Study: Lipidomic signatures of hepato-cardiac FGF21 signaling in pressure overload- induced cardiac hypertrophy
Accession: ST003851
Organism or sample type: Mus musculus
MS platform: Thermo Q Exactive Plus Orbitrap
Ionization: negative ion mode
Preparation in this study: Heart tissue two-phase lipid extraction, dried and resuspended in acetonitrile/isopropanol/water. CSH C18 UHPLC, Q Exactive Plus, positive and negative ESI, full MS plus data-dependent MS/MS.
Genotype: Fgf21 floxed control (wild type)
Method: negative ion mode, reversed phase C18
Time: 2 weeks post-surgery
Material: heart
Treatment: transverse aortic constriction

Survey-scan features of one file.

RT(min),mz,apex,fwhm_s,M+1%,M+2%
9.04,523.0400,6.6e4,11,-,-
9.05,323.0139,1.5e5,35,-,-
9.05,820.5781,1.0e5,8,-,-
9.05,206.9879,1.0e5,39,-,-
9.05,311.1691,1.0e5,45,-,-
9.05,255.0261,8.9e4,42,-,-
9.05,359.0143,7.7e4,11,-,-
9.05,517.0312,6.9e4,24,-,-
9.06,701.5229,1.8e5,10,-,-
9.06,164.8943,1.0e5,26,-,-
9.06,565.0487,8.8e4,36,-,-
9.06,399.0100,7.8e4,4,-,-
9.06,613.0502,7.8e4,9,-,-
9.06,619.0211,7.4e4,13,-,-
9.06,363.0095,7.2e4,9,-,-
9.07,1460.0971,1.2e5,10,35,-
9.07,867.5965,1.0e5,11,-,-
9.07,158.8918,9.4e4,18,-,-
9.07,821.5664,9.3e4,18,-,-
9.07,843.5950,7.9e4,14,-,-
9.07,315.0079,7.8e4,19,-,-
9.07,242.1760,6.9e4,4,-,-
9.07,185.0021,6.7e4,33,-,-
9.08,953.5065,3.5e5,19,-,-
9.08,918.5548,3.0e5,18,62,21
9.08,1458.0912,2.6e5,11,-,-
9.08,200.1184,1.1e5,7,-,-
9.08,186.9978,1.0e5,27,-,-
9.08,834.5669,9.8e4,25,-,-
9.08,746.5619,9.2e4,10,-,-
9.08,369.0364,8.7e4,38,-,-
9.08,824.5821,8.6e4,11,-,-
9.08,611.0342,8.6e4,39,-,-
9.08,828.5765,7.2e4,12,-,-
9.08,493.0497,7.1e4,19,-,-
9.09,355.0203,1.6e5,29,-,-
9.09,744.5399,1.2e5,11,-,-
9.09,220.8867,1.0e5,4,-,-
9.09,541.0312,9.0e4,11,-,-
9.09,205.0086,7.4e4,36,-,-
9.09,348.9935,6.5e4,11,-,-
9.11,152.9956,1.2e5,13,-,-
9.11,572.4821,9.9e4,6,-,-
9.11,281.0056,7.8e4,40,-,-
9.11,216.9923,7.2e4,22,-,-
9.12,827.6286,2.0e5,13,56,-
9.12,465.0181,1.1e5,13,-,-
9.12,955.5092,9.3e4,17,-,-
9.12,180.9724,8.0e4,27,-,-
9.12,485.0249,7.2e4,35,-,-
9.12,840.5680,7.1e4,18,-,-
9.13,838.5609,3.6e5,31,-,-
9.13,873.5678,1.0e5,17,-,-
9.13,551.0334,9.7e4,41,-,-
9.13,908.4604,9.1e4,8,-,-
9.13,353.0050,9.1e4,31,-,-
9.13,158.8918,8.8e4,4,-,-
9.13,473.2830,7.2e4,47,-,-
9.13,683.0346,6.9e4,6,-,-
9.14,204.9395,1.4e5,31,-,-
9.14,159.8926,1.3e5,36,-,-
9.14,773.5619,1.2e5,13,-,-
9.14,501.0363,1.0e5,10,-,-
9.14,342.8556,7.6e4,23,-,-
9.14,230.9878,7.3e4,9,-,-
9.15,218.9880,1.5e5,37,-,-
9.15,599.5012,1.5e5,8,37,-
9.15,1087.7393,1.3e5,7,-,-
9.15,353.0245,1.1e5,8,-,-
9.15,433.0119,1.0e5,45,-,-
9.15,321.0181,9.6e4,8,-,-
9.15,220.9837,8.5e4,39,-,-
9.15,615.0459,8.0e4,26,-,-
9.15,471.0085,7.6e4,9,-,-
9.15,203.9402,7.1e4,33,-,-
9.15,467.0340,7.1e4,32,-,-
9.15,380.9999,7.1e4,18,-,-
9.15,461.0436,7.1e4,16,-,-
9.16,909.4590,2.3e5,5,42,-
9.16,696.4884,2.3e5,8,42,-
9.16,650.4983,1.8e5,7,45,-
9.16,469.0296,1.4e5,39,-,-
9.16,401.0061,1.0e5,38,-,-
9.16,389.0061,9.0e4,7,-,-
9.16,778.5421,8.0e4,9,-,-
9.16,537.0182,7.3e4,36,-,-
9.17,405.0173,1.2e5,38,-,-
9.17,529.0309,1.1e5,28,-,-
9.17,467.0144,7.2e4,10,-,-
9.18,864.6133,9.0e4,11,55,-
9.18,1088.7428,8.3e4,8,-,-
9.18,601.0308,8.0e4,22,-,-
9.18,300.9920,7.8e4,79,-,-
9.18,571.0408,7.0e4,12,-,-
9.18,297.1628,6.9e4,39,-,-
9.18,647.0529,6.8e4,12,-,-
9.19,229.0089,9.4e4,32,-,-
9.19,276.9917,8.7e4,36,-,-
9.19,413.0060,7.8e4,11,-,-
9.19,605.0437,7.2e4,31,-,-
